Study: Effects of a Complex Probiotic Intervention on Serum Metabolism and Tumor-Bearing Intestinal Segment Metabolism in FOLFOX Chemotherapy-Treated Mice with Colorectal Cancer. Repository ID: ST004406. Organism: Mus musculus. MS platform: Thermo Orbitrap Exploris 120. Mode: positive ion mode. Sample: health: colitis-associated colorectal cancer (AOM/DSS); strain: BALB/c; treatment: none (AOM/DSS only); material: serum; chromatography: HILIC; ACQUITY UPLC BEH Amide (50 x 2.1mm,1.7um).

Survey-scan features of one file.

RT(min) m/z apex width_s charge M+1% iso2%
2.90 333.515 3.0e5 3 - - -
2.90 99.092 3.0e5 18 - - -
2.90 657.043 2.6e5 4 - - -
2.90 397.522 2.6e5 3 - - -
2.90 601.521 2.5e5 4 - - -
2.90 145.050 2.5e5 4 - - -
2.90 333.019 2.1e5 3 - - -
2.90 144.066 2.0e5 11 - - -
2.90 227.103 2.0e5 5 - - -
2.90 221.064 1.7e5 11 - - -
2.90 726.536 1.7e5 4 - - -
2.90 203.069 1.6e5 3 - - -
2.90 127.039 1.5e5 9 - - -
2.90 168.066 9.7e4 4 - - -
2.90 113.046 8.1e4 11 - - -
2.92 524.096 2.4e6 3 1 17 -
2.92 453.070 2.0e6 3 1 35 27
2.92 172.520 1.3e6 3 - - -
2.92 198.097 1.2e6 4 - - -
2.92 579.082 9.4e5 2 2 38 -
2.92 106.086 9.3e5 4 - - -
2.92 137.071 9.1e5 6 - - -
2.92 235.027 6.7e5 3 - - -
2.92 204.995 6.6e5 3 - - -
2.92 288.983 6.4e5 3 - - -
2.92 271.008 5.5e5 3 - - -
2.92 508.118 4.7e5 3 - - -
2.92 223.966 3.7e5 3 - - -
2.92 270.511 3.6e5 3 - - -
2.92 273.006 3.5e5 3 - - -
2.92 244.108 3.4e5 13 - - -
2.92 330.010 3.1e5 3 - - -
2.92 432.969 2.9e5 3 - - -
2.92 297.535 2.9e5 3 - - -
2.92 406.010 2.6e5 5 - - -
2.92 352.129 2.6e5 4 - - -
2.92 364.055 2.2e5 2 - - -
2.92 223.006 2.2e5 3 - - -
2.92 314.033 2.1e5 3 - - -
2.92 348.078 2.1e5 3 - - -
2.92 307.954 1.9e5 3 - - -
2.92 516.574 1.9e5 5 - - -
2.92 130.050 1.8e5 7 - - -
2.92 189.018 1.8e5 5 - - -
2.92 306.994 1.8e5 6 - - -
2.92 246.022 1.7e5 7 - - -
2.92 178.071 1.5e5 10 - - -
2.92 354.145 1.5e5 3 - - -
2.92 247.059 1.5e5 3 - - -
2.92 97.028 1.4e5 5 - - -
2.92 473.093 1.4e5 3 - - -
2.93 462.077 2.4e6 3 - - -
2.93 282.013 1.9e6 3 - - -
2.93 266.036 9.6e5 3 - - -
2.93 435.058 7.7e5 3 - - -
2.93 151.039 3.4e5 3 - - -
2.93 153.088 3.1e5 8 - - -
2.93 323.040 2.8e5 2 - - -
2.93 409.112 1.7e5 3 - - -
2.93 399.080 1.6e5 3 - - -
2.93 202.108 1.6e5 3 - - -
2.93 579.151 1.2e5 3 - - -
2.93 280.042 1.1e5 4 - - -
2.93 126.055 1.1e5 19 - - -
2.93 140.986 8.5e4 9 - - -
2.94 72.081 1.5e6 3 - - -
2.94 392.105 8.3e5 13 - - -
2.94 74.024 5.7e5 3 - - -
2.94 243.095 5.4e5 2 - - -
2.94 307.026 2.7e5 4 - - -
2.94 169.986 2.2e5 4 - - -
2.94 185.960 1.3e5 4 - - -
2.94 184.003 1.3e5 4 - - -
2.94 595.126 1.2e5 3 - - -
2.94 323.000 9.3e4 3 - - -
2.94 309.042 9.2e4 3 - - -
2.95 406.080 1.2e6 14 - - -
2.95 263.074 4.0e5 6 - - -
2.95 409.074 3.3e5 14 - - -
2.95 168.077 2.8e5 10 - - -
2.95 430.162 2.7e5 14 - - -
2.95 232.118 2.2e5 12 - - -
2.95 349.073 2.2e5 3 - - -
2.95 302.085 2.2e5 6 - - -
2.95 230.063 1.1e5 3 - - -
2.95 289.072 8.7e4 3 - - -
2.95 241.093 8.6e4 4 - - -
2.95 360.127 8.4e4 3 - - -
2.95 184.090 8.3e4 4 - - -
2.95 81.045 7.8e4 4 - - -
2.95 116.082 7.4e4 4 - - -
2.95 279.093 6.7e4 4 - - -
2.95 570.458 5.6e4 4 - - -
2.95 113.107 5.3e4 4 - - -
2.95 280.162 5.3e4 4 - - -
2.95 186.112 4.9e4 3 - - -
2.95 344.228 4.8e4 3 - - -
2.95 275.277 4.7e4 4 - - -
2.96 127.098 8.4e5 17 - - -
2.96 169.058 6.7e5 3 - - -
2.96 262.165 6.3e5 4 1 11 -
2.96 145.134 5.3e5 3 - - -
2.96 129.066 3.4e5 4 - - -
2.96 200.023 2.3e5 22 - - -
2.96 318.059 1.8e5 4 - - -
2.96 379.064 1.3e5 4 - - -
2.96 74.060 1.2e5 39 - - -
2.96 279.048 1.1e5 4 - - -
2.96 116.986 1.0e5 4 - - -
2.96 302.063 9.2e4 3 - - -
2.96 141.005 8.3e4 4 - - -
2.96 216.134 7.5e4 4 - - -
2.96 175.985 7.3e4 4 - - -
2.96 309.138 7.0e4 3 - - -
2.96 172.097 6.7e4 3 - - -
2.96 526.431 6.4e4 4 - - -
2.96 171.113 5.3e4 3 - - -
2.96 176.983 5.3e4 4 - - -
2.96 92.017 5.1e4 4 - - -
2.96 174.128 5.0e4 4 - - -
2.96 540.448 4.9e4 3 - - -
2.97 188.128 1.5e6 3 - - -
2.97 162.113 7.6e5 3 - - -
2.97 375.098 7.0e5 4 - - -
2.97 144.102 5.9e5 3 - - -
2.97 130.098 5.5e5 19 - - -
2.97 446.136 3.7e5 4 - - -
2.97 402.098 2.8e5 4 - - -
2.97 196.023 2.6e5 4 - - -
2.97 304.061 1.9e5 4 - - -
2.97 142.086 1.5e5 10 - - -
2.97 497.320 1.4e5 3 - - -
2.97 234.027 1.3e5 3 - - -
2.97 126.990 1.3e5 3 - - -
2.97 346.072 1.2e5 3 - - -
2.97 189.160 1.0e5 17 - - -
2.97 180.978 9.2e4 4 - - -
2.97 166.051 8.9e4 4 - - -
2.97 199.180 8.1e4 4 - - -
2.97 305.045 8.0e4 3 - - -
2.97 225.207 7.7e4 5 - - -
2.97 203.150 7.4e4 4 - - -
2.97 87.055 6.5e4 4 - - -
2.97 80.050 6.4e4 3 - - -
2.97 182.032 6.1e4 4 - - -
2.97 228.196 6.1e4 3 - - -
2.97 158.165 6.0e4 4 - - -
2.97 282.146 6.0e4 3 - - -
2.97 170.129 6.0e4 4 - - -
2.97 391.284 5.0e4 3 - - -
2.97 131.081 5.0e4 3 - - -
2.97 125.107 4.9e4 4 - - -
2.97 388.255 4.8e4 3 - - -
2.99 293.063 4.1e5 3 - - -
2.99 199.059 2.7e5 3 - - -
2.99 281.090 1.1e5 2 - - -
2.99 121.105 1.1e5 3 - - -
2.99 198.124 9.6e4 18 - - -
3.00 241.155 1.0e6 3 - - -
3.00 100.112 6.5e4 4 - - -
3.01 267.110 1.3e6 3 - - -
3.01 279.110 1.2e6 3 - - -
3.01 294.929 1.1e6 7 - - -
3.01 182.081 4.1e5 3 - - -
3.01 350.896 3.2e5 7 - - -
3.01 205.121 2.8e5 5 - - -
3.01 196.952 2.7e5 9 - - -
3.01 145.049 2.2e5 5 - - -
3.01 313.900 1.9e5 7 - - -
3.01 195.881 1.6e5 8 - - -
3.01 226.084 1.5e5 5 - - -
3.01 249.964 1.5e5 4 - - -
3.01 387.877 1.3e5 4 - - -
3.01 221.956 8.3e4 6 - - -
3.02 392.906 1.1e6 5 1 14 22
3.02 389.952 9.6e5 3 - - -
3.02 291.975 6.9e5 4 - - -
3.02 376.929 6.6e5 5 1 21 31
3.02 166.951 4.5e5 4 - - -
3.02 520.036 4.0e5 3 - - -
3.02 256.982 3.9e5 4 - - -
3.02 585.907 3.8e5 2 - - -
3.02 487.930 3.4e5 3 - - -
3.02 391.950 2.9e5 3 - - -
3.02 347.941 2.7e5 3 - - -
3.02 429.887 2.6e5 3 - - -
3.02 473.782 2.5e5 3 - - -
3.02 422.059 2.1e5 3 - - -
3.02 257.993 2.1e5 3 - - -
3.02 182.058 2.1e5 4 - - -
3.02 474.906 2.0e5 5 - - -
3.02 572.883 1.7e5 3 - - -
3.02 411.877 1.6e5 5 - - -
3.02 208.013 1.6e5 4 - - -
3.02 225.970 1.5e5 5 - - -
3.02 296.927 1.5e5 7 - - -
3.02 220.901 1.5e5 3 - - -
3.02 489.927 1.4e5 3 - - -
3.02 521.994 1.3e5 3 - - -
3.02 201.934 1.3e5 5 - - -
3.02 431.770 1.2e5 5 - - -
3.02 710.658 1.2e5 4 - - -
3.02 293.973 1.2e5 3 - - -
3.02 122.924 1.2e5 5 - - -
3.02 358.854 1.0e5 3 - - -
3.02 276.908 9.8e4 4 - - -
3.02 178.951 9.4e4 4 - - -
3.02 612.817 9.1e4 5 - - -
3.02 98.926 8.7e4 6 - - -
3.02 314.897 8.6e4 6 - - -
3.03 96.928 2.3e6 6 - - -
3.03 724.802 2.2e6 3 - - -
3.03 764.737 2.2e6 3 - - -
3.03 486.838 2.1e6 3 - - -
3.03 731.964 1.7e6 3 - - -
3.03 330.819 1.6e6 4 - - -
3.03 192.906 1.6e6 3 - - -
3.03 316.920 1.5e6 4 1 8 21
3.03 428.796 1.5e6 4 - - -
3.03 766.722 1.3e6 3 - - -
3.03 726.803 1.3e6 3 - - -
3.03 584.814 1.2e6 3 - - -
3.03 862.714 1.1e6 3 - - -
3.03 628.801 1.1e6 3 1 23 30
3.03 218.943 1.1e6 5 - - -
3.03 822.779 1.1e6 3 - - -
3.03 336.890 1.0e6 3 - - -
3.03 608.718 9.3e5 3 - - -
3.03 488.836 9.0e5 3 - - -
3.03 180.871 8.5e5 5 - - -
3.03 414.897 8.0e5 4 - - -
3.03 472.785 7.8e5 4 - - -
3.03 532.846 7.7e5 3 - - -
3.03 526.772 7.6e5 3 - - -
3.03 630.783 7.3e5 3 - - -
3.03 139.915 7.1e5 5 - - -
3.03 962.677 7.0e5 3 - - -
3.03 586.813 6.8e5 3 - - -
3.03 624.750 6.6e5 3 - - -
3.03 804.672 6.3e5 3 - - -
3.03 706.695 6.1e5 3 - - -
3.03 512.874 6.1e5 3 - - -
3.03 510.741 5.9e5 4 - - -
3.03 238.913 5.2e5 3 - - -
3.03 530.825 5.2e5 3 1 43 40
3.03 866.689 4.9e5 3 - - -
3.03 610.851 4.7e5 3 - - -
3.03 570.761 4.7e5 3 1 27 52
3.03 610.720 4.6e5 3 - - -
3.03 300.121 4.6e5 3 - - -
3.03 274.852 4.4e5 4 - - -
3.03 490.883 4.1e5 4 - - -
3.03 434.867 4.0e5 3 - - -
3.03 454.832 3.8e5 4 - - -
3.03 474.803 3.8e5 3 - - -
3.03 140.936 3.7e5 4 - - -
3.03 767.716 3.5e5 3 - - -
3.03 237.892 3.3e5 3 - - -
3.03 552.809 3.2e5 3 - - -
3.03 474.784 3.1e5 4 - - -
3.03 194.905 3.0e5 3 - - -
3.03 632.787 2.9e5 3 - - -
3.03 388.861 2.9e5 3 - - -
3.03 650.786 2.9e5 3 - - -
3.03 112.896 2.9e5 5 - - -
3.03 770.685 2.8e5 3 - - -
3.03 540.007 2.8e5 3 - - -
3.03 318.878 2.7e5 3 - - -
3.03 374.809 2.7e5 4 - - -
3.03 722.727 2.6e5 3 - - -
3.03 966.643 2.4e5 3 - - -
3.03 334.872 2.4e5 3 - - -
3.03 588.860 2.3e5 3 - - -
3.03 376.825 2.3e5 3 - - -
3.03 512.740 2.3e5 4 - - -
3.03 288.027 2.2e5 3 - - -
3.03 514.872 2.2e5 3 - - -
3.03 416.895 2.0e5 3 - - -
3.03 532.804 2.0e5 3 - - -
3.03 572.784 1.8e5 3 - - -
3.03 312.902 1.7e5 6 - - -
3.03 433.846 1.6e5 3 - - -
3.03 908.602 1.6e5 3 - - -
3.03 335.868 1.5e5 3 - - -
3.03 294.880 1.5e5 3 - - -
3.03 490.834 1.4e5 3 - - -
3.03 456.831 1.3e5 3 - - -
3.03 492.881 1.3e5 4 - - -
3.03 660.681 1.3e5 5 - - -
3.03 293.858 1.2e5 4 - - -
3.03 432.792 1.2e5 3 - - -
3.03 141.913 1.2e5 5 - - -
3.03 476.904 1.1e5 3 - - -
3.03 614.812 1.0e5 3 - - -
3.03 77.927 9.9e4 3 - - -
3.03 648.653 9.6e4 4 - - -
3.03 205.086 9.2e4 21 - - -
3.03 610.184 9.0e4 20 - - -
3.04 387.936 2.8e6 3 - - -
3.04 395.098 1.6e6 3 - - -
3.04 205.998 1.5e6 3 - - -
3.04 130.086 1.3e6 3 - - -
3.04 84.911 1.3e6 4 - - -
3.04 289.959 1.2e6 3 - - -
3.04 412.764 1.2e6 5 - - -
3.04 485.913 1.1e6 3 - - -
3.04 583.890 1.0e6 3 - - -
3.04 389.934 6.8e5 3 - - -
3.04 401.952 6.7e5 3 - - -
3.04 668.736 5.8e5 3 - - -
3.04 278.952 5.8e5 7 1 16 29
3.04 768.700 5.6e5 3 - - -
3.04 806.653 5.5e5 3 - - -
3.04 345.926 5.2e5 3 - - -
3.04 86.909 5.1e5 4 - - -
3.04 414.763 4.9e5 5 - - -
3.04 427.871 4.8e5 3 - - -
3.04 303.975 4.1e5 3 - - -
3.04 525.848 3.6e5 3 - - -
3.04 670.719 3.1e5 3 - - -
3.04 274.909 3.0e5 5 - - -
3.04 356.855 3.0e5 5 - - -
3.04 632.762 2.8e5 3 - - -
3.04 291.958 2.8e5 2 - - -
3.04 474.764 2.4e5 5 - - -
3.04 247.949 2.1e5 3 - - -
3.04 572.740 2.0e5 4 - - -
3.04 566.708 1.8e5 3 - - -
3.04 220.941 1.7e5 5 - - -
3.04 371.962 1.5e5 3 - - -
3.04 276.850 1.5e5 3 - - -
3.04 375.803 1.1e5 3 - - -
3.04 796.525 9.5e4 5 - - -
3.04 547.360 9.4e4 7 - - -
3.04 824.557 9.3e4 5 - - -
3.04 410.879 8.5e4 5 - - -
3.04 178.863 7.9e4 4 - - -
3.05 156.042 5.7e5 7 - - -
3.05 385.861 1.9e5 3 - - -
3.05 550.676 1.9e5 5 - - -
3.05 512.719 1.7e5 5 - - -
3.05 634.741 1.5e5 4 - - -
3.05 140.047 1.3e5 4 - - -
3.05 574.718 1.0e5 5 - - -
3.05 321.131 1.0e5 9 - - -
3.05 416.761 8.6e4 4 - - -
3.07 314.787 2.0e6 6 - - -
3.07 370.754 7.8e5 4 - - -
3.07 232.842 7.6e5 6 - - -
3.07 316.785 7.0e5 6 - - -
3.07 372.752 3.2e5 3 - - -
3.07 414.743 3.0e5 3 - - -
3.07 514.699 2.7e5 2 - - -
3.07 452.699 2.4e5 6 - - -
3.07 234.840 2.2e5 6 - - -
3.07 576.698 1.8e5 3 - - -
3.07 396.790 1.6e5 6 - - -
3.07 638.699 1.5e5 3 - - -
3.07 516.698 1.5e5 2 - - -
3.07 676.654 1.5e5 3 - - -
3.07 476.744 1.5e5 2 - - -
3.07 176.008 1.5e5 2 - - -
3.07 416.742 1.3e5 6 - - -
3.07 454.697 1.2e5 6 - - -
3.07 276.832 1.1e5 6 - - -
3.07 432.841 1.0e5 3 - - -
3.07 640.698 9.7e4 3 - - -
3.07 578.698 9.7e4 3 - - -
3.07 318.783 8.4e4 3 - - -
3.08 102.091 9.9e5 10 1 6 -
3.08 160.901 9.3e5 9 - - -
3.08 298.813 3.0e5 5 - - -
3.08 415.739 1.8e5 3 - - -
3.08 354.780 1.6e5 4 - - -
3.08 216.868 1.4e5 5 - - -
3.08 162.900 1.3e5 9 - - -
3.08 184.133 1.2e5 2 - - -
3.08 277.105 1.0e5 5 - - -
3.08 333.793 9.8e4 4 - - -
3.08 300.811 9.6e4 4 - - -
3.08 334.864 7.2e4 4 - - -
3.08 233.079 6.4e4 4 - - -
3.08 277.827 5.7e4 5 - - -
3.08 170.096 4.8e4 12 - - -
3.08 214.039 4.8e4 4 - - -
3.09 70.065 8.2e5 10 1 5 -
3.09 78.956 1.1e5 8 - - -
3.09 382.272 9.4e4 16 - - -
3.09 158.129 8.6e4 9 - - -
3.09 145.108 7.4e4 9 - - -
3.09 144.138 4.6e4 9 - - -
3.10 174.124 8.8e5 5 1 7 -
3.10 174.113 8.8e5 3 - - -
3.10 229.155 2.8e5 10 1 12 -
3.10 123.055 2.6e5 3 - - -
3.10 241.155 2.4e5 10 1 14 -
3.10 98.071 2.1e5 10 - - -
3.10 130.050 7.2e4 8 - - -
3.10 87.067 5.6e4 7 - - -
3.12 200.023 1.6e5 13 - - -
